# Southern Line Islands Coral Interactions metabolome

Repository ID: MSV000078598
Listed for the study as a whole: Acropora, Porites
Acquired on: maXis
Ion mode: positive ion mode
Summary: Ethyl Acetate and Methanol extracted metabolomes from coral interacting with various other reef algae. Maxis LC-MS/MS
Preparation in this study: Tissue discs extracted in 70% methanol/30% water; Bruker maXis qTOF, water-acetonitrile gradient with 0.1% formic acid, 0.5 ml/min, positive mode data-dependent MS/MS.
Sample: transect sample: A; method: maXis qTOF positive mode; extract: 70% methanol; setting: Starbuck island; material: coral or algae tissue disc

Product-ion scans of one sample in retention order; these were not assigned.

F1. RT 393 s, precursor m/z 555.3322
s (33-100%): 161.1354, 177.0214, 261.1117, 289.1570, 392.8419, 420.8594, 424.7227 | m (8-33%): 95.0108, 119.9526, 190.8613, 233.0863, 255.1640, 292.2219, 330.8823, 349.2319, 357.0037, 366.8978, 399.2505, 408.7757, 454.7436, 478.7613, 515.8110

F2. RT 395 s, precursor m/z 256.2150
s (33-100%): 171.1053, 172.1107, 184.1121 | m (8-33%): 78.0569, 121.0951, 122.1091, 140.9208, 149.0893, 157.0857, 170.1062, 171.1286, 175.0775, 175.1038, 179.9406, 181.9405, 182.0975, 183.9164, 185.1210, 192.9924, 199.1345, 227.0340, 232.9470

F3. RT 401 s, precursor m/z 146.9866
s (33-100%): 105.9497, 110.0135, 131.0673, 133.0750 | m (8-33%): 100.9559

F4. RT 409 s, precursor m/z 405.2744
s (33-100%): 66.9770, 121.0601, 127.0309, 183.0994, 195.1133, 215.9214, 225.9048, 250.0957, 263.1413, 282.2974, 283.2680, 293.1714, 304.0079, 312.9074, 315.2319, 318.8253, 325.2471, 345.2262, 353.1401, 387.2829, 387.3377, 403.2805

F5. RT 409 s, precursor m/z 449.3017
s (33-100%): 111.0346, 183.1075, 191.0699, 198.9856, 207.1250, 216.9052, 221.0816, 235.0995, 271.0519, 291.1744, 293.1748, 333.1809, 337.1673, 348.3578, 354.7840, 365.1416, 389.2556, 419.1740, 426.2061, 433.3006, 443.8165, 447.2968

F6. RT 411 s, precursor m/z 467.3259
s (33-100%): 159.1229, 214.9167, 223.0632, 233.1963, 238.9761, 279.1098, 279.1531, 283.2717, 319.1953, 335.2189, 343.3539, 346.9405, 365.1487, 382.8505, 413.2907, 418.9708, 420.1653, 420.9326, 424.1155, 437.3375, 451.2865, 464.2787

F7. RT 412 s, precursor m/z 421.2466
s (33-100%): 121.0602, 123.0745, 146.9778, 177.1299, 197.8840, 205.1250, 217.0372, 221.0527, 234.9076, 251.1295, 265.1829, 272.1215, 284.1333, 317.1576, 319.1456, 321.1451, 322.1381, 335.9190, 377.1047, 405.2580, 419.1894, 419.2577

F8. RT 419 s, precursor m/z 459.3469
s (33-100%): 110.0636, 111.0094, 111.0472, 124.0411, 134.1730, 161.0593, 179.0740, 249.1460, 258.0713, 265.1437, 287.1402, 357.8987, 360.9778, 363.0796, 364.8756, 365.1304, 378.3924, 381.1190, 394.1954, 397.2242, 401.2647, 415.2104

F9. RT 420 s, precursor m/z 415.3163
s (33-100%): 121.0601, 149.0709, 173.0712, 241.1221, 243.0669, 243.1073, 256.8960, 265.0756, 297.2820, 317.2494, 323.2223, 324.8740, 327.4044, 338.9092, 339.8809, 374.8967, 375.1549, 377.3014, 389.1928, 389.9038, 413.1932, 413.2943

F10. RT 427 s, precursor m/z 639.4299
s (33-100%): 193.0840, 195.0720, 226.9475, 247.1368, 263.2581, 337.1205, 338.1701, 339.2690, 345.1859, 361.2243, 361.2508, 365.2262, 375.2598, 395.1412, 457.0385, 459.1301, 535.2335, 560.7500, 582.7360, 617.1006, 625.3254, 636.4083

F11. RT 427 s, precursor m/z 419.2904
s (33-100%): 75.9716, 109.0285, 109.0971, 149.0201, 177.0864, 217.0170, 222.1191, 222.9683, 263.1774, 275.0979, 295.1143, 299.0766, 316.8460, 333.1962, 360.2603, 376.8383, 379.1911, 383.1819, 397.0663, 398.2729, 415.1828, 417.2319

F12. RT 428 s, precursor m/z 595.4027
s (33-100%): 153.0929, 188.1405, 251.1264, 274.1050, 295.1415, 319.0462, 321.1721, 332.2085, 338.1260, 397.8478, 419.2235, 427.9897, 428.0351, 429.2506, 429.4404, 447.0643, 481.8144, 516.7333, 549.9293, 575.4174, 591.0289, 593.3522

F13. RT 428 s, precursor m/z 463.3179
s (33-100%): 110.1118, 220.9311, 237.0493, 239.1793, 243.0548, 245.1445, 249.1055, 277.1781, 283.1077, 286.3149, 289.0087, 295.1141, 301.1487, 303.3494, 337.2519, 345.2781, 363.2432, 372.2390, 391.1472, 393.1482, 416.1849, 461.3377

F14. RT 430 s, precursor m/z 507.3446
s (33-100%): 105.0666, 153.0535, 153.0707, 191.0757, 214.1414, 228.1243, 235.0999, 237.1092, 247.1179, 339.8520, 361.2960, 371.1745, 381.1798, 385.1322, 385.3041, 394.1643, 401.7598, 419.3214, 424.1403, 437.1504, 459.2024, 487.2821

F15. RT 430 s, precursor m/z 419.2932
s (33-100%): 123.0811, 146.9813, 173.0714, 180.9783, 200.1077, 203.0097, 209.0863, 224.1377, 238.8870, 255.0621, 275.1935, 295.9284, 305.2033, 307.1466, 333.1597, 353.2043, 371.8359, 416.2946, 417.2047, 417.2703, 417.3145, 417.3795

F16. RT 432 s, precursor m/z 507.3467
s (33-100%): 133.0321, 140.0482, 171.1159, 218.9359, 251.1391, 261.1471, 268.2254, 271.1737, 275.1672, 292.1063, 313.2109, 339.2286, 349.1576, 371.1609, 373.1998, 381.1886, 384.1916, 391.2222, 424.8376, 447.2244, 459.3007, 505.3384

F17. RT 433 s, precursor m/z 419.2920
s (33-100%): 121.0668, 127.0407, 137.0984, 165.0906, 193.0844, 214.0220, 223.1317, 235.1400, 251.0791, 253.1269, 277.0092, 293.1338, 299.8997, 300.9243, 304.1473, 305.2034, 325.7756, 333.2070, 353.2074, 355.2196, 417.2498, 417.2908

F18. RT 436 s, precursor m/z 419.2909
s (33-100%): 109.1034, 173.1004, 190.0621, 197.0815, 217.1021, 265.9097, 306.9307, 349.2358, 417.2611, 417.2959 | m (8-33%): 142.9960, 163.0715, 259.1665, 305.0089, 305.0923, 335.2193, 339.1628, 343.0999, 359.2450, 367.1611, 386.1566, 417.3555

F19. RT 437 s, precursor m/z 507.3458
s (33-100%): 115.0703, 135.0484, 157.1209, 179.0983, 207.1054, 239.1303, 247.0931, 347.9204, 391.2539, 471.3133, 505.3339 | m (8-33%): 185.1118, 193.0840, 204.1884, 249.1874, 279.1534, 291.1853, 319.0998, 334.2070, 335.4016, 337.1315, 363.2966

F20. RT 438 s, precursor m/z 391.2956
s (33-100%): 149.0190, 154.0943, 174.0100, 209.0805, 269.9131, 274.2466, 314.8755, 328.8685, 389.2444, 389.3149 | m (8-33%): 148.9933, 201.0491, 225.0354, 270.9769, 277.1084, 302.8711, 315.1847, 317.1540, 321.2076, 330.2126, 333.1952, 363.3341

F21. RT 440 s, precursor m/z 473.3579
s (33-100%): 113.0677, 123.0391, 125.0163, 155.0643, 156.1094, 158.9622, 233.1477, 251.1388, 277.1414, 314.9142, 326.9007, 331.1463, 331.2042, 336.1925, 337.8623, 349.2056, 387.0522, 387.2480, 387.3185, 403.3889, 422.8621, 424.0007

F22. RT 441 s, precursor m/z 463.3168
s (33-100%): 135.0068, 153.1275, 163.1528, 168.9179, 195.0943, 205.1508, 252.9181, 254.1128, 272.1186, 284.9427, 298.9941, 306.9028, 350.1216, 364.1203, 366.3988, 397.1617, 401.2923, 402.1712, 404.3414, 405.0421, 417.2539, 456.8983

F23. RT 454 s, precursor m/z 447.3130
s (33-100%): 123.0920, 155.1064, 215.1268, 233.1081, 263.1254, 265.1082, 267.2090, 292.1569, 318.8824, 326.9941, 333.1630, 335.2916, 337.1565, 348.1797, 353.2488, 391.2965, 396.0234, 403.2009, 409.3549, 418.2294, 445.2495, 445.3449

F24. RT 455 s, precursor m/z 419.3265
s (33-100%): 112.0583, 118.9691, 121.1039, 123.0788, 128.9816, 133.0985, 157.0109, 208.8530, 221.1410, 227.8325, 289.1776, 292.1229, 305.1300, 306.1739, 320.8972, 359.1764, 362.9015, 379.1634, 380.9055, 403.0130, 417.2600, 417.2897

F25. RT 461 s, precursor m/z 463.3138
s (33-100%): 109.0991, 111.0033, 111.0851, 138.0929, 151.0679, 183.1293, 251.1294, 263.1158, 281.0551, 289.2489, 309.1730, 329.2476, 334.9092, 341.0160, 344.8713, 345.1856, 349.1685, 365.1384, 377.2825, 379.1559, 447.3083, 457.1871

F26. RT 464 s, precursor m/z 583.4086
s (33-100%): 123.0830, 127.0740, 129.0900, 157.0780, 157.1004, 166.1223, 213.1052, 273.1956, 281.0511, 283.1706, 291.2318, 307.1563, 309.2248, 312.1928, 338.0958, 424.2458, 439.3826, 461.8193, 508.4542, 538.9865, 562.3188, 581.3406

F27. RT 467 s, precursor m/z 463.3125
s (33-100%): 108.0600, 153.0534, 163.1094, 183.0808, 183.1454, 209.0776, 221.0878, 223.0607, 225.0407, 226.0577, 279.1483, 281.0521, 285.0106, 285.2079, 293.1752, 299.0620, 300.0673, 325.0465, 337.1768, 352.2136, 362.0681, 461.2723

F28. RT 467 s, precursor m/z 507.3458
s (33-100%): 59.9016, 115.0019, 123.0811, 137.0573, 181.0318, 197.0841, 216.9201, 233.1508, 241.0791, 277.1382, 298.8630, 319.1700, 321.2005, 371.2029, 379.1714, 397.2365, 419.3457, 433.2183, 463.1859, 471.3646, 505.3336, 505.3854

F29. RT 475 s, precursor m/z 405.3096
s (33-100%): 110.9761, 123.0415, 137.0938, 165.0983, 191.0759, 194.0948, 212.9259, 237.0787, 237.2197, 243.1450, 246.8835, 251.1297, 291.0800, 299.0732, 328.4034, 331.2554, 341.2185, 347.1857, 347.2858, 403.1976, 403.2469, 403.2791

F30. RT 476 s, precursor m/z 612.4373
s (33-100%): 103.0404, 117.0880, 186.1202, 209.1149, 215.1385, 255.1573, 268.1436, 277.1746, 291.1135, 301.1346, 309.1764, 318.2430, 355.2793, 367.1758, 418.8810, 481.1808, 500.2665, 591.2994, 592.4615, 609.2489, 609.3275, 609.8877

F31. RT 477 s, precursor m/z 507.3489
s (33-100%): 108.9515, 133.0917, 151.1486, 183.0962, 221.1913, 251.1262, 252.1491, 261.1050, 263.1642, 277.1635, 278.1231, 296.1577, 330.3101, 351.8736, 367.1910, 386.4259, 392.7862, 444.2279, 446.7905, 475.2745, 505.3031, 505.3458

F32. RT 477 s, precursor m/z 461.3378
s (33-100%): 109.1011, 140.1493, 174.0704, 179.0155, 201.0067, 205.0878, 249.1054, 265.0952, 299.1898, 326.2928, 337.1493, 339.9985, 349.3283, 371.2296, 381.1232, 399.2878, 401.2929, 403.2729, 415.2067, 421.2306, 447.2029, 459.3496

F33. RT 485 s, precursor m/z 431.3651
s (33-100%): 96.9901, 121.0996, 149.1342, 158.9598, 169.0833, 193.0826, 205.1306, 207.1344, 221.0730, 234.2370, 245.0572, 281.7262, 291.1815, 305.2554, 319.1847, 319.2096, 328.0245, 367.1683, 375.1823, 429.1680, 429.2918, 429.3348

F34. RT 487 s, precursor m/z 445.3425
s (33-100%): 109.0991, 127.0721, 150.1349, 151.1120, 163.0663, 185.0954, 193.1033, 195.0998, 247.1212, 249.1779, 250.9246, 273.1470, 273.9503, 321.1972, 325.1903, 331.1502, 331.2046, 335.1463, 389.2956, 409.2708, 443.3083, 443.3411

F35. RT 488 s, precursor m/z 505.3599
s (33-100%): 58.0038, 109.0971, 135.0623, 137.0542, 151.1513, 220.9313, 235.0971, 249.1498, 260.1736, 294.2705, 334.1925, 336.1785, 349.0499, 377.2366, 380.1531, 402.8780, 403.2776, 419.3259, 449.3570, 459.3223, 503.2900, 503.3562

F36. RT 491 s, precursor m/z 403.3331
s (33-100%): 109.0618, 151.0730, 157.0186, 161.1279, 171.1368, 181.0882, 213.1147, 237.1124, 240.8755, 252.1306, 253.1144, 271.1672, 287.2083, 294.7076, 300.8831, 308.2222, 335.1865, 347.2636, 372.1395, 375.3370, 383.2561, 401.3060

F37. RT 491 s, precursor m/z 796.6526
s (33-100%): 184.0720, 403.3229 | m (8-33%): 123.0790, 177.1195, 184.0248, 185.0766, 189.0837, 216.9145, 265.2091, 279.1501, 358.1292, 362.2882, 424.8419, 445.3122, 473.2337, 474.2518, 513.2424, 524.0527, 563.3029, 591.2858, 617.8081, 633.2593

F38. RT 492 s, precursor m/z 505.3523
s (33-100%): 150.0546, 207.1398, 223.1408, 227.0946, 237.1125, 238.1250, 245.0668, 245.2258, 248.1925, 279.2599, 285.1108, 311.1644, 320.8123, 341.2113, 366.2312, 366.8600, 415.3331, 447.3383, 502.3628, 503.4037, 503.5268, 503.8217

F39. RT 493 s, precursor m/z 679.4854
s (33-100%): 117.0882, 139.0138, 141.0534, 158.0904, 222.1519, 254.1097, 292.2357, 309.0999, 315.2787, 324.1828, 337.1462, 347.1821, 364.1431, 365.1389, 447.3341, 453.3825, 510.9544, 607.2864, 620.3784, 676.4990, 677.4022, 677.4604

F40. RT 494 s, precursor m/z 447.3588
s (33-100%): 110.1035, 137.0938, 161.1102, 183.0621, 195.0971, 203.2112, 204.1543, 206.9937, 221.1206, 233.1145, 235.0574, 235.0909, 247.1306, 253.0954, 283.1816, 319.1815, 319.2206, 345.2303, 356.3235, 389.3133, 445.2765, 445.3258

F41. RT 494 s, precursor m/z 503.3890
s (33-100%): 129.0859, 175.1384, 193.1587, 219.1362, 251.1739, 261.1846, 275.2399, 293.2061, 305.2140, 319.2242, 400.3690, 405.3425, 411.2342, 411.3997, 414.8545, 418.4947, 419.1896, 444.3544, 458.7848, 476.3866, 487.3396, 501.3613

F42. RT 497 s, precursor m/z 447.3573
s (33-100%): 123.0480, 279.1964, 445.2393, 445.3263 | m (8-33%): 102.9354, 121.0974, 153.0239, 153.0534, 236.1416, 279.1598, 296.8707, 299.1521, 301.2868, 321.1577, 332.9416, 347.1927, 358.1891, 359.1427, 359.2295, 377.2206, 385.2688, 432.2371

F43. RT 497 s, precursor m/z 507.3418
s (33-100%): 221.1293, 275.1373, 287.2451, 336.2108, 441.3293, 505.3346 | m (8-33%): 111.0473, 155.0305, 161.1302, 175.0329, 177.1246, 219.0830, 219.1389, 249.0364, 266.9262, 279.1631, 294.1199, 325.1685, 375.2787, 379.1830, 403.2051, 455.8560

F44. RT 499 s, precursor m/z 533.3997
s (33-100%): 139.0792, 177.0503, 178.0953, 181.0869, 193.1252, 243.1260, 249.1807, 250.1053, 278.8936, 307.1743, 333.2029, 350.8998, 405.3579, 417.8184, 443.3376, 447.2953, 448.2514, 474.2552, 512.8492, 531.3285, 531.3729, 531.4101

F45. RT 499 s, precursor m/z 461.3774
s (33-100%): 115.0747, 135.0833, 183.1162, 228.1668, 262.9647, 272.1582, 349.2325, 373.3409, 400.3416, 405.1787, 459.3056, 459.3439 | m (8-33%): 113.0596, 163.0767, 193.1423, 223.1053, 279.1670, 321.6722, 373.3696, 375.2873, 401.2884, 441.3308

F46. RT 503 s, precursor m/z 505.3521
s (33-100%): 111.0768, 149.0542, 153.1595, 177.1168, 187.0993, 198.0858, 211.1406, 239.1056, 247.1244, 257.1550, 275.1475, 289.1476, 312.1763, 329.2516, 382.8159, 407.2522, 439.3048, 443.3538, 446.3915, 451.8199, 502.3841, 503.3578

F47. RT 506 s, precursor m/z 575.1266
s (33-100%): 74.0649, 117.0965, 118.0915, 158.9647, 159.9977, 181.1227, 216.0882, 221.1143, 223.1254, 248.9828, 272.1574, 361.2691, 363.2427, 445.2854, 446.2982, 462.2692, 486.4164, 520.8217, 526.0401, 541.3417, 571.8557, 573.4152

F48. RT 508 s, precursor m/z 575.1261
s (33-100%): 123.0414, 125.1321, 164.9550, 179.0689, 219.1037, 235.1366, 262.2450, 263.1241, 298.2269, 305.2451, 325.1184, 331.1465, 347.2893, 361.2721, 389.1502, 395.1924, 403.8250, 405.1419, 476.3863, 505.2741, 515.4177, 573.4247

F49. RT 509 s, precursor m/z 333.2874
s (33-100%): 123.0833, 135.0090, 159.1130, 160.0810, 195.0080, 277.9507, 292.7256, 295.2034, 313.2013, 331.2083 | m (8-33%): 138.0859, 199.0870, 200.1162, 220.9341, 226.1086, 234.1152, 237.1123, 238.1401, 245.0230

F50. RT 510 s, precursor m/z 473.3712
s (33-100%): 171.0506, 194.1194, 194.9884, 217.0138, 223.1315, 345.0523, 345.3888, 387.2518, 471.3220, 473.3644 | m (8-33%): 122.0674, 159.0124, 179.0714, 205.0808, 293.1784, 338.2355, 361.3033, 387.2244, 409.1254, 417.2664, 471.2544, 471.2941

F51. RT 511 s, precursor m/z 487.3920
s (33-100%): 109.0741, 130.0780, 137.0913, 158.9647, 180.0769, 237.1856, 249.1839, 277.1513, 319.1632, 324.8634, 332.7236, 348.2391, 350.0354, 365.1838, 391.1942, 401.3336, 427.2851, 429.2090, 431.3600, 432.2782, 464.4801, 485.3622

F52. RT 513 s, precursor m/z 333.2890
s (33-100%): 93.0748, 121.0623, 122.0762, 163.0712, 165.0214, 194.7689, 221.0878, 230.1095, 273.2126, 275.1617, 331.2084, 331.2382 | m (8-33%): 141.9908, 147.0319, 150.0909, 167.0345, 250.8802, 256.8675, 265.0693, 276.0954, 318.1755

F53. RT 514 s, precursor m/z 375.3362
s (33-100%): 124.0834, 137.0914, 160.1112, 163.0434, 176.0614, 215.0044, 237.0602, 240.0420, 261.1116, 264.1274, 278.1399, 278.1863, 280.1584, 287.1372, 308.1555, 310.0486, 316.1943, 317.1647, 318.1651, 319.1742, 320.1991, 373.1959

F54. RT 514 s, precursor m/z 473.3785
s (33-100%): 133.1010, 152.0603, 172.1144, 177.0822, 179.1009, 186.1366, 191.0978, 193.0922, 194.1113, 231.1312, 249.0961, 262.1934, 291.1579, 361.2372, 379.2413, 389.1816, 419.3132, 435.2092, 470.2419, 471.1790, 471.3141, 471.3474

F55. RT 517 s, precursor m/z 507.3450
s (33-100%): 505.3369 | m (8-33%): 114.0349, 124.0435, 159.1179, 163.0865, 164.9294, 181.0799, 189.0944, 219.1271, 221.1500, 274.1938, 281.1452, 307.1500, 321.2789, 342.2299, 417.1761, 433.2845, 492.3122, 504.3784, 504.4576, 505.4180, 505.4556

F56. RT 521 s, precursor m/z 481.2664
s (33-100%): 90.9366, 109.1011, 123.1151, 126.0643, 135.0066, 136.1235, 137.0959, 137.1355, 149.1317, 235.1271, 267.1309, 297.1346, 307.6837, 310.1009, 349.2761, 365.2484, 371.1566, 449.3940, 465.3126, 474.1555, 478.3209, 479.2770

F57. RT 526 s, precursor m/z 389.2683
s (33-100%): 109.0991, 123.0767, 149.0273, 155.1040, 211.1722, 224.9130, 231.0979, 239.1362, 241.1069, 261.1373, 264.1661, 265.1116, 289.1575, 317.2001, 320.2631, 329.2477, 332.1939, 333.2504, 334.2067, 341.1851, 387.2307, 387.2677

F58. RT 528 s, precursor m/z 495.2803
s (33-100%): 109.1012, 117.0730, 138.0696, 151.0778, 158.9666, 159.1169, 163.0790, 176.1539, 215.1738, 220.9341, 221.2241, 223.1377, 226.9505, 235.0542, 269.0670, 281.1354, 369.2041, 385.2417, 461.2990, 476.3777, 492.3876, 493.2935

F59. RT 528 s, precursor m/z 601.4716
s (33-100%): 115.0084, 121.0581, 127.0811, 205.1080, 226.9894, 235.1305, 261.2146, 277.1351, 291.2341, 377.2479, 384.2111, 402.3026, 430.3731, 445.2795, 475.2706, 503.4014, 514.4258, 531.3954, 542.2552, 559.4640, 599.4070, 599.7561

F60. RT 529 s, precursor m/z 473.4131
s (33-100%): 116.0588, 157.0884, 165.0471, 172.0988, 187.9960, 193.0784, 213.1088, 233.1114, 263.0446, 269.1062, 305.0952, 311.2906, 333.2143, 335.2592, 361.1518, 363.1832, 403.1974, 415.3207, 418.2096, 471.2454, 471.3282, 471.3730

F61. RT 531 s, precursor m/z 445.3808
s (33-100%): 443.3547 | m (8-33%): 107.9679, 123.0402, 123.1144, 132.9932, 151.0436, 187.1184, 200.9253, 207.0596, 211.0973, 214.0368, 249.1749, 290.1504, 310.2698, 331.2156, 333.2763, 347.1858, 355.1411, 400.2297, 401.3773, 403.1697, 443.4278

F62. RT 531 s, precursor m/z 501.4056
s (33-100%): 109.0992, 139.0068, 194.9804, 226.9535, 234.1581, 235.2070, 263.1420, 285.0536, 289.1443, 291.1921, 333.2726, 347.2043, 357.1770, 387.2682, 403.3136, 415.3534, 415.3958, 443.2266, 455.3723, 469.3279, 499.3312, 499.3714

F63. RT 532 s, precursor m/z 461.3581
s (33-100%): 123.0415, 175.0752, 199.0984, 213.1089, 225.2089, 237.1217, 242.9279, 291.0801, 299.2076, 319.2385, 371.2647, 377.2560, 379.1371, 401.3108, 402.3149, 403.2964, 417.2661, 440.3986, 446.3076, 459.2711, 459.3119, 459.3719
